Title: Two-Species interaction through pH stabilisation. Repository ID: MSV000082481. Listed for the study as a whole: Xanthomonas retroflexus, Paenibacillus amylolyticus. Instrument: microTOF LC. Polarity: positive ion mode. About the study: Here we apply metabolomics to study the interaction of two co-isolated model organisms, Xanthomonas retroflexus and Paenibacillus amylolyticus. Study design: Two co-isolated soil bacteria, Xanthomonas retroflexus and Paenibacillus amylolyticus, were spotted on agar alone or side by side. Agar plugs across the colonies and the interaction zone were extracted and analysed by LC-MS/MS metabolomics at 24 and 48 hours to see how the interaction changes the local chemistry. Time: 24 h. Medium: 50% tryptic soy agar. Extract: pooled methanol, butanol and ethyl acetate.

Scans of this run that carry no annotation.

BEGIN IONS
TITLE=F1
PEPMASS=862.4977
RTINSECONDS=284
169.1492 40
183.1657 32
197.1430 12
211.1586 16
231.1814 28
241.0975 9
310.2195 7
324.2332 10
338.1410 32
339.1479 8
409.2119 25
410.2163 9
437.2057 54
438.2096 18
441.3059 18
461.2710 7
500.2841 8
550.2806 12
616.8542 7
627.8365 7
650.3118 6
652.3484 7
741.9473 12
742.4542 7
742.9533 6
812.4508 16
812.9567 10
862.4871 100
END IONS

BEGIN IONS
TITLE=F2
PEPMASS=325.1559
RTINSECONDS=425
105.0562 4
145.0469 4
152.0795 11
165.0888 13
166.0916 13
167.1020 92
168.1040 13
173.0535 8
176.0779 8
177.0849 36
178.0930 56
179.0984 31
180.1006 8
181.0833 4
194.0877 19
195.0951 100
196.0973 17
204.1120 4
205.0811 72
206.0847 15
223.0893 94
224.0919 17
233.0728 32
234.0782 7
251.1117 9
END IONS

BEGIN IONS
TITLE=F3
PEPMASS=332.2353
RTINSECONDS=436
258.1625 4
270.1940 5
271.2025 5
286.2253 39
287.2288 10
314.2198 100
315.2215 20
END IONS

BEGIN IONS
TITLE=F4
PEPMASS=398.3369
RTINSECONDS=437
128.0876 5
138.1462 10
156.0804 5
184.1499 30
185.1468 5
212.1378 7
230.1480 7
284.2661 6
352.3280 100
353.3326 27
398.3323 17
END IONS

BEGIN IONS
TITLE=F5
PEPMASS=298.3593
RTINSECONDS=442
158.2077 8
186.2369 13
298.3565 100
END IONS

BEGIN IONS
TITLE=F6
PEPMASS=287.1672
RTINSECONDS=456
180.0965 100
181.1012 25
182.1077 4
183.1144 3
197.1215 4
198.1297 13
271.1367 6
END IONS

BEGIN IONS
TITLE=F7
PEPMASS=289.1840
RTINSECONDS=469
180.0975 6
182.1091 6
183.1169 6
197.1211 27
198.1296 100
199.1320 18
END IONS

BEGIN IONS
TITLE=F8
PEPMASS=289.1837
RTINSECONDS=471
180.0949 6
182.1104 7
183.1163 7
197.1223 25
198.1296 100
199.1333 15
289.1804 8
END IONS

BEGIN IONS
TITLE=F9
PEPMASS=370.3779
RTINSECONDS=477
100.1338 40
142.1777 100
143.1784 9
202.1931 43
203.1977 5
370.3741 44
END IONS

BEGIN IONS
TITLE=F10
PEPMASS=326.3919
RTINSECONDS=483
184.2213 2
186.2370 14
187.2401 2
326.3883 100
END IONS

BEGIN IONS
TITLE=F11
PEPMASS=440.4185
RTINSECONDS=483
102.1128 4
283.2731 77
284.2764 10
300.3006 18
340.3288 100
341.3318 20
342.3370 4
440.4139 17
END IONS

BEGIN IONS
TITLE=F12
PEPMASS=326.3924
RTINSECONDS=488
184.2208 1
186.2375 12
187.2399 2
326.3885 100
END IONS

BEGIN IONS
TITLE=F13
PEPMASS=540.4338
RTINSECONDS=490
102.1130 4
123.1370 6
283.2727 34
284.2774 7
300.3023 4
340.3286 100
341.3319 31
366.3447 6
540.4263 7
END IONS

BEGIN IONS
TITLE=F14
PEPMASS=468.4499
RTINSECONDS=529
102.1133 5
311.3036 49
312.3066 12
328.3296 12
329.3310 3
368.3592 100
369.3623 21
370.3632 3
468.4437 22
END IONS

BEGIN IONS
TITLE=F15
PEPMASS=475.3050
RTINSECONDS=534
251.0583 100
252.0624 11
307.1189 97
308.1214 15
363.1783 63
364.1812 13
END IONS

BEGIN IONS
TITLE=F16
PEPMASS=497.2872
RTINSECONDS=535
308.1240 4
309.1254 4
385.1570 8
441.2195 41
442.2203 12
497.2801 100
END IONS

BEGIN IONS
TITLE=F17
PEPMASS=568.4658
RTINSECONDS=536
102.1153 5
123.1389 5
311.3045 28
312.3084 9
328.3242 3
368.3591 100
369.3630 21
394.3658 3
END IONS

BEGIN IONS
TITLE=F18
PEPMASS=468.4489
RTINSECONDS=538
102.1126 8
311.3036 56
312.3068 8
328.3282 10
368.3576 100
369.3609 22
412.3906 4
468.4467 22
END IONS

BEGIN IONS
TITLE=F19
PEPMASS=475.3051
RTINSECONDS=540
251.0584 98
252.0622 11
307.1184 100
308.1216 16
363.1775 77
364.1821 15
END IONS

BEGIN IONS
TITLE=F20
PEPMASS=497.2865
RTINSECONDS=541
385.1615 4
441.2189 44
442.2202 13
497.2809 100
END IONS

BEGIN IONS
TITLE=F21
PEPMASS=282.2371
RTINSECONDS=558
106.0878 6
134.1163 100
135.1194 9
210.1408 21
211.1484 35
212.1544 4
224.1548 3
END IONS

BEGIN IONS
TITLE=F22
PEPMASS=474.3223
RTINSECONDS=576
250.0743 32
251.0746 3
306.1331 61
307.1369 11
362.1939 100
363.1960 22
418.2513 8
END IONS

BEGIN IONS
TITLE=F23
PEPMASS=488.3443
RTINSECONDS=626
249.0773 11
305.1406 23
306.1425 4
361.1988 100
362.2019 18
417.2593 27
418.2628 6
473.3173 5
END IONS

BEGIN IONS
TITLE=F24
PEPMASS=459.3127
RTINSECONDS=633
235.0643 56
236.0670 8
291.1243 100
292.1265 15
347.1829 80
348.1867 20
END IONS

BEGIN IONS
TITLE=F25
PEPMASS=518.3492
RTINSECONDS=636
235.0650 17
236.0656 4
291.1242 47
292.1263 10
347.1842 100
348.1885 16
403.2448 13
404.2447 5
481.2878 9
END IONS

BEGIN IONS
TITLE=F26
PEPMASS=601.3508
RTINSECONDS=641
375.2086 22
599.3304 100
END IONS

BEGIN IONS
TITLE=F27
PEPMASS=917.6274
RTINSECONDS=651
203.1206 4
259.1790 100
260.1828 21
415.1771 24
416.1799 5
471.2386 19
472.2427 5
527.2991 17
528.3034 6
563.2224 3
END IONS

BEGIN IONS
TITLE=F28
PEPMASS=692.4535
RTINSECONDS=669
188.1586 14
234.1611 100
235.1650 13
END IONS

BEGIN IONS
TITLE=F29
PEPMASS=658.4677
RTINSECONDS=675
154.1761 24
155.1798 4
200.1786 100
201.1819 11
END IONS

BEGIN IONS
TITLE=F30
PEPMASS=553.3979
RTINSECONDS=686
263.2117 5
313.1910 100
314.1939 12
315.1897 5
553.3906 10
END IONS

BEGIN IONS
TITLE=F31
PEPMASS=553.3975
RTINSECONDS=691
263.2072 5
312.1802 5
313.1877 100
314.1916 13
315.1862 5
553.3910 11
END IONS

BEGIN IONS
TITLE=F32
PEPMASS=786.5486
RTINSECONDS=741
123.1124 13
124.1082 100
125.1075 10
383.1471 4
439.2101 10
495.2698 26
496.2701 8
497.2664 4
551.3297 28
552.3347 11
607.3949 24
608.3917 11
663.4542 6
664.4565 4
END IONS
